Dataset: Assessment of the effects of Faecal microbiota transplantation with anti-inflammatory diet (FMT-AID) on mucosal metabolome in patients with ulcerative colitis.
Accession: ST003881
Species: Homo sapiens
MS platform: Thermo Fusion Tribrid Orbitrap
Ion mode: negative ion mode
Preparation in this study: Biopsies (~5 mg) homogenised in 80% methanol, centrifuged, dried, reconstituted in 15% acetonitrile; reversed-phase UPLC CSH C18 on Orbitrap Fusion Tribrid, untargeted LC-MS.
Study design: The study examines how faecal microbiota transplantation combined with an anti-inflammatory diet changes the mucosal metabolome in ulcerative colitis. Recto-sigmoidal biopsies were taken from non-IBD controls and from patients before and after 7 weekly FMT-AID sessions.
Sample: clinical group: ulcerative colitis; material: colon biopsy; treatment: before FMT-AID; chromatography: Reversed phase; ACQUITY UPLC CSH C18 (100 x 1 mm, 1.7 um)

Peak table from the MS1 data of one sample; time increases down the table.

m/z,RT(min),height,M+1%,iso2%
357.1778,4.33,5.9e4,-,-
399.1996,4.33,3.4e4,-,-
486.2206,4.36,9.6e4,-,-
457.2052,4.36,4.1e4,-,-
495.1847,4.36,2.7e4,-,-
388.1838,4.36,1.6e4,-,-
310.0019,4.39,2.4e5,-,-
329.1829,4.39,1.1e5,15,-
299.9730,4.39,5.8e4,-,-
392.1787,4.39,3.7e4,-,-
479.1898,4.39,3.6e4,-,-
365.1593,4.39,2.6e4,-,-
538.0531,4.39,2.4e4,-,-
151.0259,4.39,2.3e4,-,-
145.0616,4.39,1.7e4,-,-
301.9698,4.39,1.7e4,-,-
429.0757,4.42,2.3e5,19,43
593.1468,4.42,2.1e5,31,-
428.0676,4.42,2.1e5,-,-
300.0464,4.42,1.4e5,11,-
294.0295,4.42,1.4e5,12,-
147.0448,4.42,1.4e5,-,-
471.2209,4.42,9.9e4,20,-
712.2207,4.42,9.3e4,-,-
246.9941,4.42,9.2e4,-,-
351.0051,4.42,8.8e4,13,-
272.1251,4.42,8.4e4,-,-
261.0549,4.42,7.7e4,-,-
299.0682,4.42,5.0e4,-,-
180.0663,4.42,4.7e4,-,-
248.0329,4.42,4.4e4,-,-
497.0632,4.42,4.2e4,-,-
480.0296,4.42,4.1e4,-,-
433.0712,4.42,4.0e4,26,-
547.1413,4.42,3.5e4,-,-
470.0786,4.42,3.2e4,-,-
419.0469,4.42,3.0e4,-,-
714.3797,4.42,3.0e4,-,-
661.1344,4.42,2.9e4,-,-
413.1032,4.42,2.9e4,-,-
418.0389,4.42,2.9e4,-,-
263.9967,4.42,2.8e4,-,-
419.1200,4.42,2.6e4,-,-
368.0340,4.42,2.6e4,-,-
124.0072,4.42,2.5e4,-,-
222.0302,4.42,2.4e4,-,-
397.1254,4.42,2.3e4,-,-
546.2530,4.42,2.3e4,-,-
496.0552,4.42,2.2e4,-,-
472.0777,4.42,2.1e4,-,-
249.0491,4.42,1.9e4,-,-
190.0368,4.42,1.9e4,-,-
445.1200,4.42,1.7e4,-,-
223.0721,4.42,1.7e4,-,-
260.0595,4.42,1.6e4,-,-
469.2781,4.42,1.5e4,-,-
308.9941,4.45,1.9e5,7,-
217.1192,4.45,1.5e5,10,-
354.9996,4.45,8.3e4,14,-
213.1243,4.45,6.1e4,-,-
278.0520,4.45,4.9e4,-,-
316.1514,4.45,4.2e4,-,-
267.0961,4.45,3.9e4,-,-
265.0042,4.45,3.1e4,-,-
542.0608,4.45,3.0e4,-,-
362.0174,4.45,2.9e4,-,-
427.2312,4.45,2.8e4,-,-
536.2114,4.45,2.0e4,-,-
164.0748,4.45,1.7e4,-,-
499.0631,4.45,1.5e4,-,-
129.0191,4.48,1.2e5,-,-
651.3116,4.48,8.2e4,25,-
294.1130,4.48,6.3e4,-,-
312.0023,4.48,4.2e4,-,-
244.1302,4.48,4.2e4,-,-
377.9896,4.48,3.1e4,-,-
270.1460,4.48,2.7e4,-,-
404.9822,4.48,2.3e4,-,-
85.0293,4.48,2.1e4,-,-
313.9978,4.48,1.8e4,-,-
376.9818,4.48,1.8e4,-,-
414.1999,4.51,2.2e5,16,-
418.1947,4.51,9.3e4,-,-
616.0919,4.51,4.9e4,-,-
422.9874,4.51,2.5e4,-,-
355.1991,4.51,1.8e4,-,-
274.0936,4.54,1.5e5,-,-
300.1819,4.54,6.3e4,-,-
314.1361,4.54,5.5e4,-,-
656.3276,4.54,4.3e4,-,-
351.0562,4.54,4.1e4,-,-
235.0726,4.54,3.7e4,-,-
623.2443,4.54,2.5e4,-,-
149.0648,4.54,1.5e4,-,-
296.1004,4.56,9.0e4,-,-
680.2662,4.56,3.1e4,-,-
382.0774,4.56,1.6e4,-,-
165.0556,4.56,1.5e4,-,-
437.5831,4.59,7.7e4,29,-
402.2001,4.59,5.9e4,-,-
